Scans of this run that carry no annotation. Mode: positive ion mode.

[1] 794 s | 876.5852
738.6213:100
816.5760:67
790.9859:66
795.2191:62
577.5292:56
792.0513:55
859.6252:54
603.4528:51
818.5651:50
832.4156:47
794.3174:44
858.7334:42
817.6462:31
729.4832:27

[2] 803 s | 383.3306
365.3601:100
323.1503:13
366.3243:12
157.2013:11
175.0818:11
239.2874:9
247.2823:7
257.3192:7
271.2963:7
211.1606:7
299.0703:5
301.0574:5
253.2481:5
347.3821:5

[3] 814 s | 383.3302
365.3252:100
366.2340:14
323.1183:14
163.2121:8
243.1399:7
327.2282:7
257.1297:7
355.3673:7
301.1303:7
324.1746:6
227.2273:6
145.1357:6
157.1270:6
253.2802:6

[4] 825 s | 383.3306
365.3352:100
247.1955:22
366.3284:21
323.1935:19
301.1322:19
175.1883:16
163.1270:12
157.1112:12
149.1168:10
107.0924:9
325.2272:7
347.1644:7
299.1409:6
281.2040:6

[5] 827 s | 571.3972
571.3956:100
554.3810:10
487.1523:7
563.2329:5
553.4993:4
486.1224:4
489.5036:3
512.3940:3
535.4632:3
513.2075:3
539.5515:3
488.6830:2
536.3983:2
511.1388:2

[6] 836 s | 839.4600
286.9611:100
720.6273:10
821.5790:6

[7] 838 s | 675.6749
184.0734:100
338.3422:33
185.0770:26
321.3148:15
303.3052:12
186.0785:9
97.1010:7
95.0849:4

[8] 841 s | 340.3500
323.3750:100
305.3489:50

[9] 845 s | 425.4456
407.3568:100
343.2277:65
365.1948:46
340.9526:43
408.4019:39
367.2423:25
368.0272:22
313.3476:18
327.2412:15
384.3869:14
364.2242:13
96.9860:11
295.2597:10
366.0612:10

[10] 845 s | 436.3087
376.2888:100
436.3100:96
394.2992:32
98.9751:5

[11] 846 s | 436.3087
376.2747:100
377.2797:15
394.1425:6

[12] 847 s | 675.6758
184.0733:100
185.0768:27
186.0780:13
338.3409:5

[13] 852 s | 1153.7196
1073.8276:100
1096.1262:66
1068.4880:62
1071.4531:62
1091.4537:55
1111.7959:54
1065.8690:53
1115.9360:49
1057.4314:47
1135.5181:46
1072.1058:44
1110.1353:41
1066.6605:41
1067.4307:38

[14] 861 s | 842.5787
757.4860:100
783.6758:17
824.8118:16
784.7105:12
759.5683:10
782.3442:9
522.3744:9
695.6914:7
825.6212:6
798.7219:6
797.9974:5
786.5732:4

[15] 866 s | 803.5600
219.0827:100
220.0885:77
786.2776:56
221.0865:18
730.3832:9
203.0520:8
204.0543:4

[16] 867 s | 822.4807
766.5198:100
604.2880:68
763.7070:24
765.8530:9
548.3254:8
386.2484:7
763.0416:4
762.3125:4

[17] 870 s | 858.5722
773.2505:100
858.5745:90
640.3601:72
840.3577:50
799.7684:31
798.5809:29
841.3500:26
717.4086:19
776.8467:19
774.1641:19
822.4650:16
814.1808:13
727.6072:12
797.9169:11

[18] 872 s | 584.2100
237.0793:100
239.0759:58
238.0798:30
311.0978:5
313.0959:5

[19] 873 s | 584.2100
535.0718:100
237.0528:18
239.0457:10
238.0334:7
373.0876:5

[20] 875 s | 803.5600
184.0735:100
219.1746:57
220.1778:40
662.4494:19
185.0763:10
128.9539:9
221.1807:8
253.8790:6
721.5266:5
538.4660:5
276.0526:4
293.1213:4
379.0445:4

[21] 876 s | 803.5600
219.0758:100
220.0732:87
785.4422:57
786.4387:56
721.3513:47
221.1492:24
745.6328:12
184.0669:9
718.1124:8
730.5350:8
729.7670:7
722.2146:6
760.1427:6
718.9450:5

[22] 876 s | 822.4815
822.4919:100
184.0733:28
604.3346:18
766.4385:8
386.1697:8
639.4934:4
128.9533:3
370.1728:2
257.1531:2
665.8414:2
639.5603:2
188.8914:2
500.3523:2
642.1486:2

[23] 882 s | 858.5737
800.6157:100
840.6392:60
773.7681:51
798.4819:48
799.4113:41
776.9572:26
801.4309:23
773.1151:20
776.1809:20
828.5214:20
714.7550:18
715.5455:15
815.5150:14
814.3084:14

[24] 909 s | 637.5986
210.1853:100
227.2117:65
581.2425:24
530.4921:14
547.5176:11
525.1817:9
184.0738:4

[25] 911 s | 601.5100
314.2682:100
315.2531:59
601.5094:53
313.2557:48
270.2538:5
583.5705:5
269.2693:4

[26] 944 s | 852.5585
282.9238:100
592.4742:39
570.5076:35
610.4294:8

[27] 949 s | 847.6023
788.5142:100
789.5558:95
765.4001:62
787.5474:54
282.9851:42
762.3973:39
763.2100:35
565.3606:30
829.7266:29
665.1064:25
830.8442:21
751.8810:21
768.0576:19
786.2954:19

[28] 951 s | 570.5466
570.5508:100
272.2734:68
225.1655:30
514.2513:17
328.3680:9
496.5118:9
135.1239:5
137.1477:5
271.2834:4
552.5290:3
207.2387:3
123.0731:3

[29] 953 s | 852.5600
282.9435:100
592.5266:36
570.5544:32
610.4726:8
794.6459:5

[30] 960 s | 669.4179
651.5108:100
611.4886:96
652.5999:43
283.2174:33
311.2762:30
633.4954:19
568.4834:13
613.3763:13
205.1754:13
595.5189:12
609.2682:12
477.5328:12
309.2404:11
641.2239:11

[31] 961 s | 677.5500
184.0733:100
185.0770:28
186.0777:13

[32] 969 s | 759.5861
570.5717:100
699.6638:95
700.5520:92
742.6451:88
617.6204:55
618.5787:46
614.4360:36
572.6985:36
697.2377:33
505.1779:29
701.5705:28
449.7674:27
714.4740:26
574.6562:26

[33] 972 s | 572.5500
572.5575:100
273.3322:67
272.3298:66
225.1988:32
226.2460:26
255.3023:15
254.3087:14
497.5772:14
328.3642:9
135.0872:8
137.1609:4
149.0880:4
123.1409:4
136.0976:4

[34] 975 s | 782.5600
184.0242:100
185.0174:20
697.5063:17
725.5483:6
186.0180:6

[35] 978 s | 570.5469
272.2554:100
225.1642:47
273.2453:21
254.2365:20
496.4867:14
328.3125:12
226.1467:11
135.0545:9
149.0937:7
207.1411:6
497.5248:5
158.1595:5
137.0719:5
123.0756:5

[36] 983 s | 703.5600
184.0633:100
185.0546:28
685.5515:12
186.0462:11

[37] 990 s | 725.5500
541.4787:100
542.4811:44
665.4707:40
666.4743:21
540.4756:19
146.9818:17

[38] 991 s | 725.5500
665.5323:100
666.3787:42
664.7742:14
541.4576:5

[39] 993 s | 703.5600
184.0271:100
184.9986:32
685.5652:13
186.0388:13

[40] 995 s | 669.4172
611.3773:100
651.4045:9
545.3915:9
397.1959:6
612.2618:5
633.3809:5
593.5412:5
431.3343:4

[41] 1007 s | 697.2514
514.4587:100
638.4504:52
146.9819:20
443.2347:15
262.2538:11
467.3146:7
311.2896:7
263.2561:7
518.1399:6
182.9915:6
665.3560:6
322.0512:6
445.0363:6
535.9866:6

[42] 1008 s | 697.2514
638.5318:100
679.5709:13
516.6247:5
680.5946:5
534.5468:5
637.5546:4

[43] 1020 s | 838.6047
570.4572:100
694.4490:76
146.9818:60
753.5228:52
548.4753:33
184.0730:14
569.4542:14
693.4427:9

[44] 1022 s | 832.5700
183.9858:100
184.9668:21
750.5302:21
186.0190:7

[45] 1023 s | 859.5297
283.0198:100
599.5477:47
577.5608:40
617.5548:7

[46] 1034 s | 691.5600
184.0734:100
185.0770:27
186.0778:11

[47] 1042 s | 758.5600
184.0634:100
185.0667:31
186.0545:12

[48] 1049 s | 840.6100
782.5856:100
781.5458:52
802.5426:42
603.6172:19
780.5822:18
184.1188:12
627.5912:10
803.6652:10
808.6650:5

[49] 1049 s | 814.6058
184.0733:100
631.4678:23
814.5948:18
526.3323:10
502.3276:9
335.2450:8
146.9817:8
607.8027:6
236.9836:6
419.8710:5
103.1179:5
171.2231:5
303.2469:5

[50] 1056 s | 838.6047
780.7076:100
778.5703:59
653.7216:10
779.5330:10
806.6368:9
502.5182:8
753.7401:4

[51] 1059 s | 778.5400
595.4697:100
719.4628:59
146.9818:52
778.5353:34
573.4879:28
184.0733:4

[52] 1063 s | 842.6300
784.5240:100
804.5208:95
805.6068:29
783.6044:22
771.4985:10
518.3228:7
782.6067:5

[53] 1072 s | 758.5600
184.0311:100
185.0272:28
186.0213:11

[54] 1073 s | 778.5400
595.4700:100
146.9819:52
719.4631:51
778.5356:27
573.4881:27
184.0734:10

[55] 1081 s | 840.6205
782.7236:100
781.6155:33
780.8248:17
184.1451:8
779.9252:5
629.5735:5
766.6635:4
500.3864:4
655.4763:4
544.4330:4

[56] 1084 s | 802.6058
744.6204:100
743.5834:31
720.5303:11
619.4925:5
742.5193:4

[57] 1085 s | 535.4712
535.4777:100
209.1833:44
253.2315:30
191.1728:12
135.0730:10
461.5048:8
121.1213:6
137.1508:6
265.2130:5
235.2263:4
149.1784:4
309.3143:2

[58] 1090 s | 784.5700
184.0511:100
185.0348:23
186.0304:6

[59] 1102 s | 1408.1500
704.6294:100
887.6979:88
703.6526:87
886.6694:59
888.6825:19
705.5999:19
718.6086:5

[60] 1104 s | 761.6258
743.6002:100
184.0975:64
620.6265:55
634.0308:27
610.1042:22
703.6853:21
523.3660:18
635.0434:16
500.4564:15
350.2466:15
478.4169:14
621.5385:13
729.8505:13
744.8101:13

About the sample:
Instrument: LTQ Velos ETD
Method: LC-MS/MS lipidomics positive mode
Run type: pooled QC
Data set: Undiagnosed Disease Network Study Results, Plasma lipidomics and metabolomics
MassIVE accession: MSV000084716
